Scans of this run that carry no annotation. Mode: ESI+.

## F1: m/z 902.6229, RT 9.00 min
ProductMz,RelativeIntensity
902.6254,100
899.6076,9
898.6720,7
620.4044,6
900.6426,6
175.1289,6
201.1149,6
505.3431,5
331.2508,5
892.1292,5
900.1735,5
223.0983,4
889.7894,4
900.7449,4
777.6602,4
429.1226,4
273.1860,4
844.5607,4
489.3878,4
737.5638,4
215.1452,4
117.0869,4
259.1174,4
844.8824,4
390.2679,3
900.2649,3
607.9379,3
614.3831,3

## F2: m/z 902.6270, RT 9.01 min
ProductMz,RelativeIntensity
902.6254,100
900.6451,9
899.6376,7
900.1463,6
701.5204,5
175.1379,5
117.0906,5
101.0952,5
167.1099,4
621.4336,4
227.8053,4
447.2921,4
770.5261,4
876.3751,4
204.1542,4
389.2421,4
643.4391,4
898.9591,3
87.0409,3
322.7393,3
760.3780,3
899.8628,3
900.7047,3
223.1310,3
897.2839,3
198.0921,3
603.2845,3
227.0885,3

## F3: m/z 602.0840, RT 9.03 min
ProductMz,RelativeIntensity
411.3622,100
412.3673,44
317.1766,24
447.2986,21
215.1446,19
599.7265,15
117.0872,15
599.4206,13
186.1243,11
81.0259,11
247.8313,11
380.2408,11
503.3236,10
409.3013,9
302.2112,9
319.1918,8
415.2507,8
496.3273,8
212.1863,8
438.2883,8
524.8652,8
525.3464,8
599.0396,8
283.2799,7
546.3971,7
228.8098,7
275.2708,7
400.2663,7

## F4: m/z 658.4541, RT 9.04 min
ProductMz,RelativeIntensity
403.2481,100
401.2264,57
655.5098,52
157.1220,49
405.2492,44
133.0827,43
99.0820,43
123.0402,36
190.1416,32
544.4340,32
87.0406,30
286.1881,30
655.4272,30
198.0719,29
275.1934,29
183.1299,28
487.3818,27
500.3428,26
563.3746,26
579.3794,26
108.0857,25
135.0957,25
535.3412,25
257.8303,24
461.7736,24
655.6891,24
247.8306,23
464.3243,23

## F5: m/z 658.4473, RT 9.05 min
ProductMz,RelativeIntensity
658.4496,100
655.5095,20
401.2293,16
621.4157,13
108.0851,12
117.0918,10
215.1524,10
137.1092,9
193.0899,9
394.2299,8
656.5009,8
175.1283,8
655.4357,8
422.3764,7
153.0591,7
215.8206,7
103.0736,7
165.0972,7
172.1123,7
207.0921,7
293.1887,7
403.2496,7
605.3612,7
185.1125,6
396.3512,6
470.2901,6
239.1247,6
365.2184,6

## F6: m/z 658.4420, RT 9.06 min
ProductMz,RelativeIntensity
658.4465,100
117.0888,17
215.1451,15
655.5297,13
302.2063,11
656.5197,10
655.5781,9
383.2665,9
108.0818,8
349.2625,8
292.2318,8
320.8943,8
291.2151,8
403.2460,8
123.0420,8
482.3049,7
457.3029,7
101.0954,7
166.1272,7
99.0783,6
137.1042,6
157.0998,6
229.1223,6
574.4323,6
133.0917,6
168.9625,6
255.1277,6
387.2660,6

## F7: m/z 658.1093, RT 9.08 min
ProductMz,RelativeIntensity
658.1123,100
403.2414,19
447.2893,17
431.2839,16
654.9630,15
233.1561,13
248.1496,13
656.4641,11
385.9992,11
380.2661,11
617.1537,11
396.3558,11
656.1973,11
449.3175,10
654.5329,10
655.6928,10
223.0908,10
306.2099,10
387.2667,10
641.9307,10
353.2477,9
173.1124,9
189.1704,9
345.1596,9
651.1075,9
655.3123,9
655.4588,8
99.0819,8

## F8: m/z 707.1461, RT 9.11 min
ProductMz,RelativeIntensity
707.1448,100
175.1326,17
703.4836,15
215.1419,14
117.0859,12
85.0642,11
320.3089,11
99.0773,10
415.0103,10
233.1788,10
97.0645,9
75.0406,9
447.2887,9
687.4904,9
166.1276,9
436.3549,9
370.9662,8
384.7255,8
432.2731,8
563.3712,8
214.1213,8
224.1672,8
705.4957,8
107.0648,8
489.3546,8
704.5037,8
111.0763,8
149.1303,8

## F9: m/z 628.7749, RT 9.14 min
ProductMz,RelativeIntensity
108.0848,100
87.0419,50
190.9025,49
186.1239,45
166.1280,42
447.2924,39
273.1779,28
371.2332,26
549.3691,26
591.5092,26
619.3967,25
209.1059,24
233.1720,24
159.1440,22
244.1667,22
191.9028,21
621.4200,21
87.0791,20
195.1462,20
573.0312,20
173.1162,19
215.8238,19
274.8644,19
390.2445,18
427.2744,18
81.0293,17
175.1332,17
195.7994,17

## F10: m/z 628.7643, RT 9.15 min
ProductMz,RelativeIntensity
628.7605,100
186.1253,19
117.0916,19
166.1268,18
563.3773,17
175.1339,14
195.1496,13
137.1092,12
221.1197,11
626.5010,11
99.0612,10
618.3233,10
373.2389,10
195.8046,9
380.2386,9
174.1428,9
238.1480,9
244.1567,9
286.8564,9
139.0747,9
248.1697,9
505.3419,8
215.1511,8
267.1716,8
297.0707,8
347.2252,8
362.7616,8
240.2336,8

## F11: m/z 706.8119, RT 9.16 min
ProductMz,RelativeIntensity
706.8078,100
115.0752,27
117.0914,21
703.2231,20
233.1747,19
137.1099,18
251.1886,15
389.2649,14
621.4328,14
366.2155,12
704.4844,12
175.1335,11
302.7049,11
253.1653,11
505.3224,11
453.2770,11
622.4263,11
130.0819,10
108.0808,10
130.0978,10
296.8586,10
546.0507,10
87.0447,10
264.1797,10
374.2477,10
437.0975,10
487.0476,10
541.3810,10

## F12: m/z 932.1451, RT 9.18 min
ProductMz,RelativeIntensity
932.1487,100
929.1761,15
929.6756,14
930.6384,13
191.1340,7
233.1703,7
291.2188,7
371.2725,7
99.0836,6
928.3392,6
108.0867,6
117.0906,6
313.1820,5
471.3545,5
505.3435,5
360.7184,5
911.3181,5
197.0079,5
869.6002,5
925.5576,5
231.1373,5
298.2188,5
876.6013,5
877.5667,5
509.3615,4
770.8690,4
323.1503,4
765.4687,4

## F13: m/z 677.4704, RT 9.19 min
ProductMz,RelativeIntensity
215.1475,100
195.1495,91
115.0771,83
675.5031,69
175.1341,65
303.8872,58
621.4106,58
89.0599,57
463.2870,55
254.1711,54
592.4354,54
264.2684,48
675.1902,48
137.1090,46
201.1208,46
368.9465,45
460.3099,45
279.1951,43
509.1505,43
674.4391,43
177.1089,42
205.2047,42
224.1694,42
245.1609,42
254.1107,42
395.7427,40
443.3023,40
398.2685,38

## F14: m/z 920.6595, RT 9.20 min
ProductMz,RelativeIntensity
117.0908,100
115.0748,86
101.0970,85
233.1719,78
244.1615,74
185.1183,70
677.9743,67
790.0092,66
273.1870,65
679.4628,60
563.3730,57
159.1373,55
360.2489,52
81.0251,51
621.4052,51
215.1473,49
331.2269,48
302.2048,45
302.7001,45
268.9337,44
447.2740,43
737.5186,43
917.1642,43
917.6290,42
161.0704,41
917.2903,40
340.2382,38
891.6254,38

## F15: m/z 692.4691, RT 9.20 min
ProductMz,RelativeIntensity
692.4675,100
117.0905,42
690.4639,17
137.1089,15
101.0967,12
175.1301,12
115.0744,11
226.1702,11
620.2991,10
505.3409,9
176.7991,9
281.1847,9
677.7931,8
552.2712,8
540.3512,8
201.0381,8
686.2830,7
274.1812,7
291.2137,7
634.4116,7
187.1265,7
302.2088,7
329.1786,7
333.0111,7
397.2643,6
405.2655,6
665.4651,6
206.1437,6

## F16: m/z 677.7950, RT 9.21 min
ProductMz,RelativeIntensity
677.7902,100
235.1617,14
675.5599,11
117.0923,11
674.4918,10
421.2825,9
81.0279,8
371.2004,8
545.3475,8
233.1701,8
563.3943,8
675.4749,8
137.1099,7
206.1403,7
302.1923,7
663.1811,7
196.1440,7
295.1981,7
313.2076,7
674.5659,7
282.2854,6
418.3485,6
675.5128,6
367.2222,6
425.3328,6
660.1925,6
675.3306,6
97.0615,6

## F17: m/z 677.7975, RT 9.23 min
ProductMz,RelativeIntensity
677.7944,100
215.1483,16
273.1877,12
389.2497,11
195.8039,11
302.2009,10
675.6060,9
304.2109,9
675.9512,9
168.1252,8
647.7401,8
177.1089,8
157.1176,8
102.1016,8
101.0955,7
217.1633,7
283.1083,7
371.2225,7
675.8043,7
269.1570,7
614.5444,7
270.1944,7
276.1598,7
492.3152,7
87.0343,6
415.2942,6
288.6896,6
554.3817,6

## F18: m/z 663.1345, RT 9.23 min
ProductMz,RelativeIntensity
661.4734,100
117.0893,94
195.1440,93
85.1001,81
108.0850,75
99.0793,61
367.2744,61
131.0820,57
660.4955,57
377.2530,50
89.0712,49
347.2444,48
362.7444,48
361.2147,45
515.3786,45
176.7985,44
196.1387,43
306.2047,43
403.2476,40
540.3708,40
608.5762,40
177.1124,39
349.2788,39
371.2548,39
187.1236,38
354.6890,38
477.3028,38
175.1397,37

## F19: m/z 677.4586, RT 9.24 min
ProductMz,RelativeIntensity
677.4575,100
175.1318,11
108.0843,11
117.0886,11
674.4622,11
186.1239,10
675.6067,9
435.2964,8
674.9951,8
563.3740,8
301.1996,7
292.0904,7
330.7510,7
600.8712,7
675.5094,7
336.2755,6
438.7759,6
285.0754,6
586.9107,6
674.9385,6
137.1067,6
205.1454,6
317.2146,6
423.2679,6
89.0507,6
233.1744,6
423.3691,6
673.5928,6

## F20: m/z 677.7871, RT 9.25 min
ProductMz,RelativeIntensity
315.8705,100
186.1250,92
99.0742,82
267.1767,82
137.1058,81
177.1215,79
175.1390,73
233.1712,69
244.1623,68
176.1332,66
674.4744,66
397.3567,64
237.1587,63
323.0038,61
283.2731,60
621.4172,60
651.4750,58
173.0821,56
179.0643,56
185.0751,56
117.0903,55
343.2450,55
374.2421,55
557.8931,52
670.8043,52
108.0864,50
206.1371,48
638.0243,48

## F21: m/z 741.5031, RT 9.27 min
ProductMz,RelativeIntensity
175.1353,100
739.5810,93
87.0437,77
214.1433,64
117.0924,58
737.4641,55
172.1116,52
739.1755,52
739.5225,49
180.1236,48
173.1000,45
195.1476,44
186.1263,43
191.1307,43
285.8547,43
712.0662,43
309.1361,42
272.2029,40
113.0592,39
402.0859,39
738.7465,39
739.9909,39
156.0441,38
389.2748,38
137.1053,36
181.0874,36
204.9926,36
227.2011,36

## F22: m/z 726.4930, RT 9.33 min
ProductMz,RelativeIntensity
726.4934,100
724.5016,11
505.3260,10
724.0088,9
117.0904,9
690.4108,9
133.0773,7
233.1482,7
723.8787,7
204.1589,7
560.3933,7
724.2604,7
108.0853,6
175.1330,6
267.1776,6
306.2007,6
371.2374,6
377.2274,6
504.3268,6
305.8690,6
485.3921,6
668.1060,6
145.0425,6
196.1375,6
352.7247,6
439.2870,6
604.4017,6
620.9355,6

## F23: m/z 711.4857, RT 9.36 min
ProductMz,RelativeIntensity
711.4833,100
108.0853,45
175.1327,37
117.0924,26
233.1826,20
708.5203,19
157.1208,17
283.2651,14
708.4865,13
709.5317,13
607.3962,13
331.7259,12
377.3009,12
563.3873,12
273.1856,11
488.3554,11
657.7883,11
224.1686,11
621.4177,11
279.8581,10
447.2977,10
708.9743,10
651.4187,9
206.1067,9
463.3061,9
633.0229,9
277.7268,9
279.1959,9

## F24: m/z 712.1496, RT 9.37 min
ProductMz,RelativeIntensity
712.1505,100
302.2114,21
137.1051,15
709.5356,14
81.0285,13
279.0386,13
708.4871,13
233.1667,11
704.5125,11
300.0341,11
195.8137,11
541.3900,10
702.1360,10
709.4863,10
709.3945,10
97.0638,9
298.2465,9
215.1382,9
410.2752,9
488.3528,9
533.3494,9
569.8608,9
87.0407,8
157.1002,8
473.2972,8
437.7763,8
438.7916,8
101.0941,8

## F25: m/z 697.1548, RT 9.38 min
ProductMz,RelativeIntensity
166.1301,100
190.8997,59
281.8506,47
175.1302,46
255.1367,44
228.2402,40
358.8165,40
424.2698,40
146.0952,38
195.8060,38
137.1080,37
165.1066,37
186.1257,37
307.1093,36
419.2036,36
192.0786,35
438.3791,35
191.9077,33
689.4766,33
695.5861,33
85.0958,32
446.2777,32
531.0732,31
114.0521,30
339.1799,30
491.3484,30
505.2174,30
262.0833,29

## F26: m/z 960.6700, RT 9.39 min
ProductMz,RelativeIntensity
960.6639,100
959.0017,23
87.0465,12
217.1070,11
957.7203,10
792.5471,9
958.6956,8
790.5371,8
900.2940,8
957.6559,7
216.1317,6
708.5071,6
958.0052,6
466.2987,6
532.4001,6
624.7736,6
556.9976,5
764.9865,5
793.0423,5
267.0722,5
563.8677,5
710.7920,5
734.9908,5
209.0862,5
565.3196,5
692.3915,5
174.0784,5
324.1839,5

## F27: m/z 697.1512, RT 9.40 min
ProductMz,RelativeIntensity
697.1421,100
175.1364,19
190.9036,19
81.0283,13
489.3204,13
282.1912,10
695.1678,9
101.0955,9
137.1051,9
108.0876,9
234.8336,8
156.0968,8
694.9836,8
166.1280,8
330.2301,8
475.8207,8
695.5386,8
409.2672,8
362.2852,7
235.1601,7
393.3366,7
115.0703,7
208.9042,7
195.1464,7
315.8757,7
373.2323,7
217.1122,7
142.0502,6

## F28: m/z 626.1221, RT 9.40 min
ProductMz,RelativeIntensity
623.0317,100
624.0344,17
622.0325,12
541.0017,7
478.9870,3
540.0038,3
269.9333,3
413.9821,2
542.0060,2
247.9284,2
559.0120,2
287.9526,2

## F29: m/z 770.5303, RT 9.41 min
ProductMz,RelativeIntensity
770.5312,100
117.0888,26
768.5549,19
175.1316,18
284.2688,15
712.8145,13
768.0533,13
767.5994,13
283.2705,12
745.2741,12
81.0701,12
156.0974,12
311.2026,11
336.2148,11
267.8384,10
436.8325,10
377.1877,10
496.8244,10
165.0908,9
411.3525,9
590.5443,9
631.9445,9
720.4991,9
184.1244,9
334.2566,9
712.1563,9
752.5782,9
755.5751,9

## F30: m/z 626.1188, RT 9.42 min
ProductMz,RelativeIntensity
623.0306,100
624.0338,19
622.0275,15
541.0060,5
540.0044,3
478.9884,3
331.9551,3
243.9432,2
476.9868,2
394.9644,2
269.9405,2
559.0154,2
477.9898,2
